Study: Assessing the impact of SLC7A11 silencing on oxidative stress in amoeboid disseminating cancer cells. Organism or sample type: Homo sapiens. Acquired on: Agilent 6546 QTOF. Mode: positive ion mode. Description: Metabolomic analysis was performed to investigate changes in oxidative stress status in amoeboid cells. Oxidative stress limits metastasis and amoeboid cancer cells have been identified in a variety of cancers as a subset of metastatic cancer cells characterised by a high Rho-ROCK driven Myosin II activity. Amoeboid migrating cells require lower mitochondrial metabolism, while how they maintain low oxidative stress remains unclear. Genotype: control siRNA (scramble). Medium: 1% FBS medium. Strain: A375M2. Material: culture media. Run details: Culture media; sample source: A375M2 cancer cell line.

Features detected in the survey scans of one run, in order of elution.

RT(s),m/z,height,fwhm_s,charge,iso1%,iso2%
567,734.944,7.2e3,8,-,-,-
567,198.065,6.5e3,4,-,-,-
567,300.152,6.3e3,11,-,-,-
568,345.075,3.1e4,9,-,-,-
568,249.155,1.8e4,9,-,-,-
568,118.064,1.3e4,9,-,-,-
568,558.983,1.2e4,9,-,-,-
568,407.185,1.2e4,9,1,27,-
568,322.135,8.5e3,9,-,-,-
568,865.102,5.9e3,8,-,-,-
568,564.997,5.8e3,10,-,-,-
568,116.048,5.6e3,9,-,-,-
568,301.083,5.4e3,8,-,-,-
568,1041.055,5.3e3,7,-,-,-
569,106.064,1.7e4,10,-,-,-
569,108.055,1.5e4,9,-,-,-
569,121.064,9.6e3,9,-,-,-
569,341.112,5.9e3,6,-,-,-
569,233.126,5.8e3,9,-,-,-
570,345.083,1.9e4,7,1,18,-
570,279.131,1.5e4,9,1,22,-
570,289.173,1.5e4,6,-,-,-
570,375.100,9.0e3,9,1,37,-
570,117.056,8.3e3,9,-,-,-
570,391.078,8.2e3,9,-,-,-
570,527.049,7.8e3,10,-,-,-
570,133.051,6.8e3,9,-,-,-
570,394.101,5.7e3,6,-,-,-
570,849.143,5.6e3,6,-,-,-
570,137.058,5.5e3,7,-,-,-
570,1041.068,5.3e3,6,-,-,-
571,147.043,3.3e4,9,1,12,-
571,251.100,2.2e4,6,-,-,-
571,696.998,2.2e4,9,1,21,-
571,651.192,1.8e4,8,1,49,-
571,105.044,1.7e4,10,-,-,-
571,827.154,1.6e4,8,1,47,-
571,146.059,1.6e4,9,1,15,-
571,543.015,1.4e4,11,-,-,-
571,162.090,1.3e4,9,-,-,-
571,505.058,1.3e4,9,1,31,43
571,657.207,9.4e3,8,1,36,-
571,118.040,8.8e3,9,-,-,-
571,120.051,8.3e3,9,-,-,-
571,849.129,7.8e3,9,1,53,-
571,919.653,6.5e3,4,-,-,-
571,346.077,6.4e3,9,-,-,-
572,587.198,2.2e4,6,1,40,-
572,130.158,2.1e4,6,-,-,-
572,165.061,1.8e4,11,1,15,-
572,593.213,1.4e4,6,1,31,-
572,696.532,1.4e4,5,1,37,-
572,291.093,9.0e3,5,-,-,-
572,571.221,8.5e3,6,-,-,-
572,244.095,7.3e3,4,-,-,-
572,145.065,6.9e3,16,-,-,-
572,893.317,6.6e3,4,-,-,-
572,613.246,6.0e3,5,-,-,-
572,609.180,5.9e3,6,-,-,-
572,785.140,5.3e3,4,-,-,-
573,763.159,1.3e4,6,-,-,-
573,290.100,1.1e4,6,1,32,-
573,615.196,8.1e3,6,-,-,-
573,152.996,7.7e3,11,-,-,-
573,374.911,7.0e3,14,-,-,-
573,987.742,5.9e3,5,2,82,-
573,367.064,5.7e3,5,-,-,-
573,987.505,5.5e3,5,-,-,-
573,829.320,5.5e3,4,-,-,-
573,987.494,5.2e3,4,-,-,-
573,619.168,5.2e3,5,-,-,-
574,124.075,2.9e4,8,1,12,-
574,141.065,2.4e4,8,-,-,-
574,179.116,1.4e4,8,-,-,-
574,101.070,1.2e4,8,-,-,-
574,144.100,1.1e4,11,-,-,-
574,857.320,9.9e3,5,1,45,-
574,113.070,9.6e3,10,-,-,-
574,453.205,7.9e3,4,-,-,-
574,790.406,6.9e3,7,-,-,-
574,432.277,6.9e3,6,-,-,-
574,115.085,6.5e3,8,-,-,-
574,559.184,6.4e3,15,-,-,-
574,790.606,6.1e3,7,-,-,-
574,443.053,6.0e3,8,-,-,-
574,790.203,5.7e3,4,-,-,-
574,195.111,5.3e3,10,-,-,-
575,523.203,3.7e4,5,1,23,-
575,529.219,3.7e4,6,1,25,-
575,215.137,2.4e4,8,1,21,-
575,126.061,2.4e4,12,-,-,-
575,303.069,1.7e4,5,-,-,-
575,155.080,1.7e4,9,-,-,-
575,479.021,1.7e4,8,1,23,-
575,699.166,1.3e4,5,-,-,-
575,545.184,1.2e4,5,-,-,-
575,507.226,1.2e4,5,1,37,-
575,494.988,1.1e4,7,-,-,-
575,311.106,1.1e4,8,1,32,-
575,633.004,1.1e4,8,-,-,-
575,815.308,1.1e4,4,-,-,-
575,441.063,1.0e4,7,1,26,-
575,566.841,9.1e3,79,-,-,-
575,197.362,9.1e3,6,-,-,-
575,809.292,7.9e3,4,-,-,-
575,765.326,7.7e3,5,-,-,-
575,128.069,7.6e3,10,-,-,-
575,721.144,7.6e3,5,-,-,-
575,327.084,7.3e3,7,-,-,-
575,787.306,6.7e3,4,-,-,-
575,197.378,6.4e3,6,-,-,-
575,162.050,5.9e3,5,-,-,-
575,152.069,5.8e3,10,-,-,-
575,654.982,5.7e3,8,-,-,-
575,108.079,5.4e3,7,-,-,-
575,349.065,5.2e3,10,-,-,-
576,247.109,2.5e4,6,-,-,-
576,169.096,2.1e4,7,-,-,-
576,555.175,2.1e4,5,1,26,-
576,825.296,2.1e4,5,1,44,-
576,110.059,2.0e4,8,-,-,-
576,583.174,1.6e4,5,-,-,-
576,561.190,1.5e4,5,1,26,-
576,580.163,1.1e4,9,-,-,-
576,555.218,1.1e4,6,1,31,-
576,847.279,7.8e3,4,-,-,-
576,539.198,7.6e3,5,1,51,-
576,473.036,7.4e3,6,-,-,-
576,207.042,7.0e3,9,-,-,-
576,176.072,7.0e3,7,-,-,-
576,153.064,6.4e3,7,-,-,-
576,144.080,6.1e3,10,-,-,-
576,577.156,5.7e3,5,-,-,-
576,753.116,5.6e3,5,-,-,-
576,463.046,5.3e3,7,-,-,-
576,411.038,5.2e3,7,-,-,-
576,197.088,5.1e3,13,-,-,-
577,489.013,3.3e4,6,1,18,-
577,202.051,1.9e4,7,-,-,-
577,199.106,1.6e4,8,-,-,-
577,139.085,1.3e4,8,-,-,-
577,313.050,1.2e4,6,-,-,-
577,510.993,1.1e4,6,1,27,-
577,664.975,9.8e3,6,-,-,-
577,731.134,8.2e3,6,-,-,-
577,337.025,6.1e3,10,-,-,-
577,686.952,6.0e3,6,-,-,-
577,199.069,5.3e3,8,-,-,-
577,857.267,5.2e3,4,-,-,-
578,558.182,2.2e4,15,-,-,-
578,422.138,1.6e4,6,1,27,-
578,340.257,1.3e4,6,1,26,-
578,194.116,1.1e4,5,-,-,-
578,526.959,7.1e3,5,-,-,-
578,272.183,6.0e3,5,-,-,-
578,532.976,5.2e3,5,-,-,-
579,243.168,3.5e4,7,1,13,-
579,611.480,2.4e4,4,1,36,-
579,216.121,1.5e4,9,-,-,-
579,669.485,1.4e4,5,1,42,-
579,170.116,5.8e3,8,-,-,-
579,317.234,5.3e3,6,-,-,-
580,633.463,7.4e3,5,1,46,-
580,550.840,5.6e3,4,-,-,-
581,266.136,2.4e4,7,1,19,-
581,218.938,9.0e3,28,-,-,-
581,239.965,8.6e3,52,-,-,-
581,118.927,7.0e3,29,-,-,-
581,277.077,5.8e3,5,-,-,-
582,147.090,1.7e4,5,-,-,-
582,451.212,1.1e4,8,1,28,-
582,180.071,7.8e3,20,-,-,-
582,492.192,6.6e3,7,-,-,-
582,282.890,5.9e3,20,-,-,-
583,100.963,5.5e3,11,-,-,-
584,513.104,1.2e4,10,1,32,-
584,594.361,1.1e4,5,2,66,-
584,258.880,8.8e3,25,-,-,-
584,456.823,8.7e3,27,-,-,-
584,102.942,6.2e3,23,-,-,-
584,522.311,5.9e3,7,-,-,-
584,236.908,5.9e3,28,-,-,-
585,102.925,3.3e4,29,-,-,-
585,476.302,1.0e4,5,-,-,-
585,146.026,8.9e3,6,-,-,-
585,196.035,7.9e3,6,-,-,-
585,304.884,6.7e3,18,-,-,-
585,171.111,5.3e3,7,-,-,-
585,245.057,5.2e3,8,-,-,-
586,281.093,1.6e4,6,-,-,-
586,187.095,1.5e4,6,-,-,-
586,117.930,1.4e4,25,-,-,-
586,100.021,7.4e3,7,-,-,-
586,118.121,6.9e3,4,-,-,-
587,240.121,2.3e4,6,1,15,-
587,109.942,9.4e3,24,-,-,-
587,246.932,8.1e3,28,-,-,-
587,375.062,6.3e3,5,-,-,-
587,555.219,6.3e3,5,-,-,-
587,176.979,5.5e3,20,-,-,-
588,428.825,2.1e4,30,-,-,-
588,213.071,8.7e3,5,-,-,-
588,604.787,5.5e3,30,-,-,-
588,302.890,5.3e3,22,-,-,-
588,218.909,5.3e3,37,-,-,-
589,322.993,1.9e4,6,1,20,-
589,316.976,1.8e4,6,-,-,-
589,218.888,9.7e3,26,-,-,-
589,492.939,6.5e3,5,-,-,-
589,235.072,5.7e3,5,-,-,-
589,110.008,5.4e3,34,-,-,-
590,169.074,2.5e4,5,1,17,-
591,212.087,3.0e4,6,1,13,-
591,215.123,2.4e4,8,1,14,-
591,619.410,9.0e3,6,1,40,-
592,528.197,1.6e4,19,1,30,-
592,298.868,1.3e4,20,-,-,-
592,450.807,7.8e3,24,-,-,-
592,320.851,5.1e3,17,-,-,-
593,236.898,3.7e4,26,-,-,-
593,385.241,2.6e4,5,1,22,-
593,126.935,1.1e4,29,-,-,-
593,209.127,7.4e3,7,-,-,-
594,198.939,1.9e4,53,-,-,-
594,180.928,1.7e4,30,-,-,-
594,434.842,1.3e4,31,-,-,-
594,495.237,1.2e4,7,1,26,-
594,140.949,1.0e4,30,-,-,-
594,136.930,8.2e3,28,-,-,-
595,116.940,2.8e4,30,-,-,-
595,300.214,1.3e4,5,-,-,-
595,196.915,1.1e4,7,-,-,-
595,245.134,5.7e3,5,-,-,-
595,626.768,5.3e3,28,-,-,-
595,550.177,5.1e3,6,-,-,-
596,239.124,1.1e4,6,-,-,-
596,520.328,7.9e3,5,-,-,-
596,413.248,7.9e3,5,-,-,-
596,158.968,6.5e3,30,-,-,-
597,334.220,1.7e4,6,1,21,-
597,100.020,1.1e4,5,-,-,-
597,422.102,1.0e4,9,-,-,-
597,201.067,7.6e3,9,-,-,-
598,513.104,3.2e4,10,1,25,15
598,281.093,2.3e4,5,1,15,-
598,146.026,1.2e4,6,-,-,-
598,245.057,8.3e3,10,-,-,-
598,247.073,8.1e3,12,-,-,-
598,303.075,7.1e3,6,-,-,-
598,199.052,6.4e3,10,-,-,-
599,366.959,2.5e4,11,1,11,-
599,388.942,1.4e4,10,-,-,-
599,114.127,1.0e4,5,-,-,-
599,210.042,9.8e3,13,-,-,-
599,350.982,6.1e3,9,-,-,-
599,309.127,5.6e3,29,-,-,-
599,397.169,5.5e3,9,-,-,-
600,321.060,3.1e4,9,1,15,-
600,125.026,1.8e4,12,-,-,-
600,382.925,1.8e4,12,-,-,-
600,116.069,6.4e3,6,-,-,-
600,327.077,6.0e3,7,-,-,-
600,540.986,5.9e3,6,-,-,-
601,114.036,2.8e4,6,-,-,-
601,322.174,2.6e4,5,1,17,-
601,130.085,2.5e4,6,-,-,-
601,147.111,2.2e4,6,-,-,-
601,509.214,1.7e4,6,1,26,-
601,217.062,1.5e4,6,-,-,-
601,157.016,1.4e4,11,-,-,-
601,473.103,1.3e4,8,1,30,-
601,203.080,1.1e4,6,-,-,-
601,169.016,9.3e3,12,-,-,-
601,220.041,7.5e3,6,-,-,-
601,695.115,7.2e3,5,-,-,-
601,519.156,6.7e3,5,-,-,-
601,110.070,6.6e3,7,-,-,-
601,284.108,5.6e3,5,-,-,-
601,202.030,5.5e3,5,-,-,-
601,360.119,5.3e3,5,-,-,-
602,385.241,3.2e4,5,1,27,-
602,490.171,3.1e4,6,1,35,-
602,284.144,1.4e4,4,-,-,-
602,204.132,1.3e4,6,-,-,-
602,176.071,9.2e3,7,-,-,-
602,189.068,7.1e3,5,-,-,-
602,471.110,6.6e3,7,-,-,-
602,495.019,5.6e3,6,-,-,-
602,156.075,5.2e3,6,-,-,-
603,227.101,2.6e4,6,-,-,-
603,313.051,2.0e4,8,1,19,-
603,510.994,1.9e4,6,-,-,-
603,247.109,1.9e4,6,-,-,-
603,139.085,1.7e4,6,-,-,-
603,359.031,1.7e4,17,1,23,-
603,105.044,1.6e4,7,-,-,-
603,182.108,1.6e4,7,-,-,-
603,465.094,1.5e4,7,1,19,28
603,199.106,1.4e4,6,-,-,-
603,664.974,1.3e4,6,-,-,-
603,202.051,1.3e4,6,-,-,-
603,110.059,1.2e4,12,-,-,-
603,393.973,1.2e4,11,1,31,-
603,218.010,1.1e4,12,-,-,-
603,587.146,1.1e4,5,1,33,-
603,593.162,9.6e3,5,-,-,-
603,526.960,9.3e3,6,-,-,-
603,174.021,7.8e3,8,-,-,-
603,617.138,7.4e3,6,-,-,-
603,153.064,7.4e3,5,-,-,-
603,686.954,6.9e3,7,-,-,-
603,473.036,6.8e3,6,-,-,-
603,532.975,6.4e3,7,-,-,-
603,207.042,6.3e3,8,-,-,-
603,763.109,6.0e3,5,-,-,-
603,520.105,5.6e3,6,-,-,-
603,329.108,5.5e3,11,-,-,-
603,359.056,5.4e3,6,-,-,-
604,443.113,1.3e4,7,1,27,-
604,267.118,1.2e4,6,-,-,-
604,1146.957,1.0e4,5,2,101,-
604,416.224,9.0e3,4,-,-,-
604,609.129,8.9e3,6,-,-,-
604,518.291,8.8e3,4,-,-,-
604,295.124,8.6e3,5,-,-,-
604,615.145,8.0e3,5,-,-,-
604,539.263,7.8e3,6,-,-,-
604,335.041,6.7e3,7,-,-,-
604,249.157,6.2e3,8,-,-,-
604,495.026,5.8e3,6,-,-,-
604,708.936,5.6e3,7,-,-,-
606,632.147,2.0e4,7,1,23,-
606,569.191,1.7e4,4,-,-,-
606,447.138,1.1e4,8,-,-,-
606,597.189,1.1e4,5,-,-,-
606,591.173,1.1e4,4,-,-,-
606,591.893,9.2e3,6,-,-,-
606,453.155,8.1e3,6,-,-,-
606,880.848,7.6e3,5,-,-,-
606,585.283,7.2e3,4,-,-,-
606,1147.442,7.2e3,7,-,-,-
606,453.339,6.6e3,4,-,-,-
606,599.180,6.0e3,4,-,-,-
607,868.360,2.9e4,7,2,91,-
607,425.156,2.2e4,7,1,23,-
607,887.333,1.8e4,7,2,82,-
607,890.341,1.7e4,6,2,87,-
607,281.078,1.3e4,6,-,-,-
607,409.179,1.2e4,7,-,-,-
607,898.324,8.6e3,5,2,92,-
607,703.277,7.7e3,5,-,-,-
607,712.966,6.7e3,5,-,-,-
607,440.858,6.5e3,9,-,-,-
607,654.126,6.4e3,6,-,-,-
607,725.261,6.1e3,6,-,-,-
607,211.512,6.0e3,5,-,-,-
607,975.315,5.5e3,6,-,-,-
608,126.061,3.3e4,9,-,-,-
608,749.177,3.1e4,5,1,30,-
608,493.038,3.0e4,7,1,19,-
608,183.111,2.8e4,7,1,16,-
608,224.027,2.6e4,6,-,-,-
608,647.019,2.3e4,7,1,18,-
608,138.090,2.1e4,7,-,-,-
608,455.079,2.0e4,6,1,29,42
608,317.084,2.0e4,4,-,-,-
608,502.149,1.9e4,4,-,-,-
608,141.065,1.8e4,7,-,-,-
608,857.355,1.8e4,4,-,-,-
608,771.159,1.4e4,5,-,-,-
608,515.020,1.4e4,6,-,-,-
608,793.143,1.3e4,4,-,-,-
608,474.151,1.2e4,6,-,-,-
608,1129.458,1.2e4,4,-,-,-
608,211.402,1.1e4,7,-,-,-
608,211.420,1.1e4,5,-,-,-
608,765.143,1.1e4,5,-,-,-
608,499.053,1.0e4,6,-,-,-
608,521.036,1.0e4,4,-,-,-
608,477.065,9.8e3,6,-,-,-
608,690.981,8.6e3,6,-,-,-
608,169.104,8.4e3,7,-,-,-
608,758.284,8.2e3,4,-,-,-
608,774.254,8.0e3,4,-,-,-
608,731.276,7.9e3,5,-,-,-
608,418.878,7.8e3,7,-,-,-
608,755.188,7.3e3,4,-,-,-
608,845.321,7.3e3,4,-,-,-
608,752.272,7.2e3,4,-,-,-
608,711.220,6.4e3,4,-,-,-
608,1003.382,6.2e3,4,-,-,-
608,110.096,6.1e3,7,-,-,-
608,996.933,6.1e3,4,-,-,-
608,211.441,5.7e3,6,-,-,-
608,947.119,5.7e3,4,-,-,-
608,425.051,5.6e3,6,-,-,-
608,610.808,5.3e3,30,-,-,-
609,155.088,2.8e4,8,-,-,-
609,668.999,1.7e4,6,-,-,-
609,341.099,1.5e4,7,-,-,-
